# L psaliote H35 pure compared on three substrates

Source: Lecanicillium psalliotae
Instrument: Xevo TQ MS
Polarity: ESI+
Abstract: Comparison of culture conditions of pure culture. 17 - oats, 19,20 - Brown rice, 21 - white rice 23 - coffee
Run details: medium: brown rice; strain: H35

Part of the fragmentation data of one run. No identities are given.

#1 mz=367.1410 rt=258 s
dominant:
329.1402	329.1727
major:
280.1538	308.1874	310.9107	322.2014	327.0807	328.1161	349.1990	351.1726
minor:
121.1042	133.0971	151.0316	167.0595	194.1211	196.0309	227.0868	239.0828	254.0363	264.8310	265.1503	279.1532	281.0839	305.1455	307.1484	307.1785	325.1038	330.1502	330.1751	334.1910	338.0955	348.0981	349.1283	349.1584	350.2354	367.1454

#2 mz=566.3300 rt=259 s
dominant:
184.0767	303.2245	327.1140	331.0011	337.1620	410.9087	488.0798	525.2775
major:
67.0543	133.0962	182.0397	299.9858	301.0670	321.1568	325.1017	326.0344	337.1039	351.2293	364.0609	391.0778	415.0836	423.4811	426.1655	433.0275	441.8286	448.1581	448.9952	483.0868	491.2450	497.3077	499.8967	513.2543	522.2163	525.2163	527.2852	549.2665

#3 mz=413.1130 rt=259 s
dominant:
367.1361	381.0983
major:
241.0682	277.0780	277.0915	321.0774	338.0848	349.0730	382.1037
minor:
120.0159	177.0885	200.0148	222.1520	233.0382	267.0803	271.1719	272.2363	306.0735	310.9984	328.0469	333.1609	338.3141	341.0809	345.1534	353.1042	355.0679	361.3869	368.1466	369.1812	375.1362

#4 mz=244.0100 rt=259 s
dominant:
155.0694	169.0524	188.9078	197.0468	214.0487	215.0544	229.0366
major:
198.0523	201.0415	202.0444	216.0658	229.0784
minor:
94.1211	111.0490	131.0867	144.9193	145.0517	165.0114	170.0611	186.0518	190.0792	201.1013	207.0220	215.0733	224.9263	225.9286	229.1145	229.1836	230.1385

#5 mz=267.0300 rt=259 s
dominant:
225.0299	225.0670	227.0486	229.0978	252.1162
major:
107.0886	140.0045	145.1042	162.9656	171.0649	176.0105	177.0802	181.1011	187.0566	195.1177	202.0763	205.0855	208.1734	209.1268	225.1053	226.0426	227.0895	227.2087	228.0892	229.0623	236.0735	241.1265	249.0720	249.1363	251.0736	251.1816	252.0596

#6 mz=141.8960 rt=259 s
dominant:
102.0135
major:
60.9873
minor:
103.9581	117.0733	120.0247	129.0681
trace:
105.0716	115.0530	127.0567	128.0663

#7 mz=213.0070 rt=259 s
dominant:
131.9306
major:
90.9032	133.9275	154.9674	176.0115	185.0728	186.0561
minor:
111.0440	125.0207	129.9310	130.0613	133.9809	143.0868	153.0188	160.1310	169.0524	170.1125	170.9784	170.9944	171.0270	171.1177	172.0044	172.1237	173.0393	174.9873	175.0322	185.0483	186.0917	187.0823	195.0875	197.0972	197.1302	198.0674	200.0372

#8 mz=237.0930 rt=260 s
dominant:
195.9330
major:
197.0440	197.0781	199.0176
minor:
125.0939	129.0730	136.0656	145.0940	145.1049	150.0688	161.0956	178.0598	178.1270	179.0859	181.0737	181.1019	183.1151	185.0943	194.9520	195.0598	196.9455	197.0062	197.9194	197.9331	199.0556	199.9046	219.0323	219.0884	221.0383	222.1016	223.1590	237.0969

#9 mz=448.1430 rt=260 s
dominant:
155.0721	171.0589	234.1481	245.1055	389.2286
major:
133.0644	147.0543	173.0858	257.1050	288.1151	289.1197	325.1176	345.1385	361.2301	377.2307	388.1244	409.1013	411.0815	415.2074	417.1174	419.1045	431.1042	431.1734	433.2112
minor:
173.0745	177.0921	197.0561	237.1109	239.1479	304.9624	318.0519	381.2667	405.1791	406.1863	407.1622	407.1799

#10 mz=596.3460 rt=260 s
dominant:
184.0789	555.2958
major:
269.0475	279.0790	341.0981	383.1477	385.1666	447.1393	515.0331	554.0823	556.2896	558.3608	577.3539
minor:
86.0946	165.0011	177.0614	241.1494	323.1963	332.1932	375.8294	385.1374	392.2196	420.0159	422.2148	438.8628	454.0314	483.1152	483.1559	512.5233	518.0090	525.2690	555.1757	567.2975	577.2427	579.1238	581.2988

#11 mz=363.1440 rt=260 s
dominant:
299.1606	301.1721	305.1326	317.1671	321.1638	323.1230	323.1456	337.1624	345.1643	347.1754
major:
140.9637	173.0834	224.1201	237.1011	241.0948	243.0433	253.1075	255.2383	265.0645	276.9293	281.0822	282.0027	318.1684	319.1244	319.1851	321.1088	321.1393	322.1148	322.1348	325.0982	327.1946	329.1699	330.1906	346.1623	347.1327	349.1638

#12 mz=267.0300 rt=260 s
dominant:
229.0996	253.0714
major:
221.0893	225.0692	227.0452	236.0726
minor:
134.0071	134.0824	137.9615	142.0840	144.0483	145.1040	151.0364	156.9765	168.9424	168.9808	169.0681	171.1203	182.0690	183.1016	185.0379	193.0417	197.0801	206.0130	208.0731	213.0790	227.0701	228.0820	234.0741	235.0722	238.0213	241.1569	249.0633	251.0940	251.1227	253.1105

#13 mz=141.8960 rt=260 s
dominant:
102.0135
minor:
60.9875	103.0161	103.9566	115.0541
trace:
120.0163	120.0261	128.0614

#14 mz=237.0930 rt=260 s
dominant:
195.9259	195.9338	197.0760	197.9330
major:
114.9484	122.9342	164.0545	194.9552	195.0573	195.1186	197.9208	198.0365	199.0148	199.0923	215.0854	223.1546	237.0907
minor:
119.0690	148.0636	148.9931	151.0373	151.0478	155.0866	165.0542	179.0626	192.1042	195.9861	197.0371	197.1330	199.0517	208.1181	209.0767	211.1482	217.0489	219.1191	219.1463

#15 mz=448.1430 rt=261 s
dominant:
155.0755	279.1281	289.1937	324.1518	339.1189	355.1428	358.0625	362.0005	363.2140	407.1801	407.2497	409.1739	431.1934	433.2136	433.3047
major:
83.0496	121.1011	173.0756	250.0342	251.1396	259.0685	290.1210	319.0566	337.1030	346.0533	360.1524	370.1558	377.1088	378.1443	389.1841	391.2053	405.0925	406.1580	407.1274	411.2174	431.1732

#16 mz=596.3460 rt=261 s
dominant:
557.3075	596.3392
major:
90.0721	136.0827	156.0732	184.0801	201.1250	213.0182	225.1584	246.0541	269.2498	288.0637	299.2041	313.0430	323.0809	333.1491	345.0017	364.1325	383.0760	444.0797	452.0129	459.1433	496.0321	503.1776	505.2059	509.2983	511.3954	515.1232	519.2236	537.2826	550.3172	555.3098	556.3038	558.3157	563.1944	581.2195

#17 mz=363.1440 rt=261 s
dominant:
265.0553	283.0622	302.8290	305.1258	317.1665	321.1207	323.0335	323.1472	345.1619
major:
151.9428	155.9946	170.9923	177.1301	209.0214	235.1027	247.0380	251.1259	252.1237	258.2068	258.9906	274.0522	277.1375	281.0547	285.0630	285.1779	285.2944	292.1513	303.0627	304.9194	321.1632	323.1073	325.1604	329.1778	345.2182

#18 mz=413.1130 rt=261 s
dominant:
215.0897	266.1625	320.1814	329.0727	333.1569	351.1929	351.2141	367.1782	371.1815	376.1008	377.1987	395.1839
major:
93.0679	97.0598	181.0447	227.0431	241.1019	283.0689	295.0706	311.1143	316.2451	328.0608	328.9691	330.0791	333.1740	338.1812	339.2032	348.2046	350.2458	352.2105	371.2036	372.1892	374.0590	375.1786	381.1162	390.8644

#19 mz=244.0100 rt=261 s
dominant:
155.0723	188.9051	205.0791
major:
73.0267	111.0426	133.9246	147.1101	154.1306	161.1010	163.9955	173.0760	183.0631	187.0861	187.1143	199.1065	202.0645	206.0071	206.0230	206.0394	207.0414	207.0631	226.0836	227.0320	228.1353
minor:
204.0336	208.0886

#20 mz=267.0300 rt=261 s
dominant:
181.0488	225.0722	252.1157	253.0957
major:
144.0477	151.0449	152.0446	157.1049	161.0628	182.0725	185.0436	188.9101	196.0856	199.1189	207.0087	208.0573	211.0609	211.0912	220.1623	223.1468	227.0890	227.1707	241.1550	241.2035	250.0649	251.0830
minor:
107.0891	183.9308	209.0441	229.0363	231.0587	237.1199	253.1707	255.2074

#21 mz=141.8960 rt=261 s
dominant:
102.0133
major:
60.9862
minor:
60.9923	103.9565	117.0679	120.0227	128.0590
trace:
102.1012	104.0069	115.0556

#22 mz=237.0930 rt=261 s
dominant:
195.9319	197.9270	199.0157
major:
121.0998	124.9308	154.8619	154.9679	156.9805	177.0769	178.0381	180.0996	195.0555	195.1112	197.0367	197.0746	197.1285	198.9308	199.0571	199.0915	199.1171	200.0284	209.1300	219.1526	222.1408
minor:
122.9366	135.9308	155.0335	161.0877	163.0720	181.2193	183.1124	199.0273	199.1416	211.0424	225.1329

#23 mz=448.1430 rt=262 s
dominant:
190.0588	352.1184	407.1585	409.1540	409.2714	433.2740
major:
159.1175	169.1000	189.0311	197.1111	227.1427	246.1616	259.0707	274.0486	276.0639	288.0809	289.1320	295.0533	297.0068	306.9326	326.2090	341.4076	369.1161	371.1697	373.1941	378.2655	387.2534	387.2794	389.0132	407.2304	409.1847	411.1712	430.1567	430.2013

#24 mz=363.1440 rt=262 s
dominant:
265.0546	283.0601	321.0449	322.1886	323.1478	345.1714	349.1640
major:
145.1040	178.0851	219.1576	236.0425	239.1788	253.0665	264.0282	275.1332	278.1738	279.1753	281.0533	285.0666	287.0329	305.1299	307.1096	317.1713	321.0957	321.1695	323.1764	325.1317	325.1568	345.1460	345.2165	346.1709	347.1452	347.1738	347.2168	348.2194	360.7322

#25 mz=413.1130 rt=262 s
dominant:
148.0772	333.2041	353.1920	364.2169	371.1537	371.2057	372.1665	373.1990	395.1369
major:
205.1241	225.0925	238.0434	243.1771	264.0896	267.1700	295.0424	313.1520	317.1709	320.1956	323.0751	331.1445	345.0641	353.2835	355.1104	359.0808	367.1803	372.2008	373.0808	373.1164	377.1684	383.0590	383.1088	397.2144	398.1022	399.1915	399.2154

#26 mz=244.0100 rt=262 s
dominant:
78.0379	80.0658	119.0848	159.1186	163.0266	170.1109	185.1277	188.0678	188.9074	206.9194	212.1465	229.1144
major:
73.0290	144.9172	155.0721	157.0964	165.0544	184.0912	187.1466	201.0439	203.0543	203.1127	204.1148	205.1091	205.1327	206.0106	219.0936	227.0890	231.0264

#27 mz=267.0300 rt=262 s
dominant:
199.9938	225.0666	229.1028	251.0884
major:
105.0763	139.0753	139.8779	149.1254	156.9882	170.9959	173.0935	173.1283	181.0813	183.1126	185.0360	197.1382	208.1041	213.1299	225.0333	225.1315	225.9917	226.0246	227.0537	227.0978	227.1333	228.0900	229.0656	231.0872	239.0661	245.0999	249.1457	251.0574	251.1822	252.1010	252.1230	253.0648

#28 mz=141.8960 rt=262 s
dominant:
102.0139
minor:
60.9875	103.9551	115.0518	117.0718
trace:
115.8390	120.0181	128.0616

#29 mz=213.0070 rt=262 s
dominant:
131.9321
major:
90.9038	92.8971
minor:
90.0421	97.9664	116.9755	123.0842	127.0295	129.9351	131.9688	133.9166	133.9309	141.0723	143.0276	148.0010	159.1208	169.1042	170.0663	171.0197	171.0305	171.0808	174.0542	176.0378	183.0798	183.9322	185.1362	187.0736

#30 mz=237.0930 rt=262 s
dominant:
195.9311	197.0395	197.9281
major:
133.0932	176.9566	177.0158	177.0636	181.0765	183.9366	191.0649	195.0619	195.9497	197.0763	199.0151	199.1136	208.1251
minor:
108.9648	116.9834	119.0919	122.9322	131.0855	157.0706	159.1212	161.0541	184.0704	187.0837	196.1160	196.9342	199.0537	200.1641	210.1133

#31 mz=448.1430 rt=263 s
dominant:
407.1291	408.1343
major:
185.1310	188.1592	216.9933	303.2277	329.0119	329.1346	331.9378	349.1278	361.1608	368.1861	368.9889	370.9826	406.1221	406.1540	407.1790	431.1884
minor:
163.1142	171.1151	251.0471	269.1566	355.1387	361.1311	365.2379	370.1909	373.1582	378.1481	385.1617	395.1607	407.1592	409.0970	409.1332	411.2107	429.1772	433.2296

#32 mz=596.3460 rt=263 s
dominant:
169.0997	209.1581	231.1180	259.1026	269.0842	336.1779	433.2184	433.9697	434.5217	511.0684	554.2151
major:
91.0625	255.1423	265.2014	274.1048	296.0925	326.9900	389.1831	394.9244	405.1114	435.1830	438.1570	443.1739	451.0468	471.9655	488.0840	503.4297	520.2300	522.2138	539.1345	555.1803	578.4038	579.2551	581.2307	581.2645	585.7646

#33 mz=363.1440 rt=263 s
dominant:
323.1555	346.2066
major:
192.9608	194.1089	216.1051	223.0555	235.9935	271.1754	273.1347	275.0860	281.0856	299.1541	300.3427	305.1639	317.1666	321.1700	325.1507	327.1581	345.1574	345.2052	347.1419	347.1844	349.1649	349.2020
minor:
257.1411	263.0247	263.9453	269.1138	276.1390	288.0372	306.1130	323.0857	324.1550	363.1427

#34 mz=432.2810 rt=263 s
dominant:
136.0627
major:
393.2969
minor:
65.0341	67.9524	137.0673	151.0767	266.1729	322.1822	333.1268	351.2119	353.2253	387.1734	391.1685	397.2414
trace:
90.0884	99.9567	133.1026	155.0648	194.1803	209.1295	281.0885	294.0611	318.1272	357.0844	370.7029	391.1803	394.1089

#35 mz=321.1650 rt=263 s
dominant:
174.0555	233.9036	321.1654
major:
161.9185	221.0704	238.0594	239.0402	239.0861	241.0474	241.0616	247.1236	251.1265	259.1360	261.1089	277.0781	279.0328	279.0916	281.0996	281.1311	282.1231	282.2189	283.1109	303.2032	305.1277
minor:
189.9152	213.8864	218.2671	229.0477	251.9143	279.1239	280.1002	281.0870	284.1177	303.1595	304.1922	305.1799

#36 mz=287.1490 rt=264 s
dominant:
188.9044	205.9090	206.9148	249.1097
major:
119.0837	155.0729	161.9182	163.0717	181.0993	188.9162	203.1069	225.1713	227.0856	227.1414	229.9102	239.0805	245.0499	245.1924	247.1374	247.9390
minor:
91.0593	133.9258	175.9749	187.0672	189.1305	199.1085	202.9634	205.1219	208.9135	224.9338	231.0622	245.1501	247.0685	271.1707	273.1296

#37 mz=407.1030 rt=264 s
dominant:
327.2103	367.1854	369.1651
major:
365.1464	365.1863	367.1565	368.2325	368.2512	407.1076
minor:
123.0396	123.0799	183.0930	243.1210	255.1328	291.1179	297.0724	301.0889	305.1350	319.1545	345.2157	345.2351	347.1965	350.1115	351.1245	351.1537	351.1717	367.0833	368.1927	368.2736	369.2087	369.2234	369.2416	371.1894	374.1557	389.2404	391.2552

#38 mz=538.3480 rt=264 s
dominant:
338.2332
minor:
298.1997	339.2372
trace:
123.1180	364.2467	412.2995	441.2091

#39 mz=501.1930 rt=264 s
dominant:
501.1926
minor:
121.0967	127.1105	141.9579	149.0961	196.9856	227.0792	246.0809	265.0453	277.1226	324.9948	354.9731	364.0655	366.0969	370.8909	403.1863	413.0240	417.1682	418.9797	419.1725	421.1652	424.0926	450.1524	454.5312	459.0896	463.1647	483.2654	487.1929
trace:
155.0863	157.0954	353.0739	365.1156	417.1431	461.2066	465.2163

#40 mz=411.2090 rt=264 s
dominant:
369.1685	373.0670
major:
257.0417	277.1309	286.8490	327.0431	328.2138	351.1806	367.1754	369.1937	369.2516	371.1779	395.2039	396.0994
minor:
244.8942	271.1053	300.1129	313.2276	321.1294	324.1468	324.9518	337.1999	347.1895	350.0583	351.1459	352.1171	365.1700	368.0945	370.1285	373.1721	375.2103	381.0984	393.1644	394.1609	397.2023
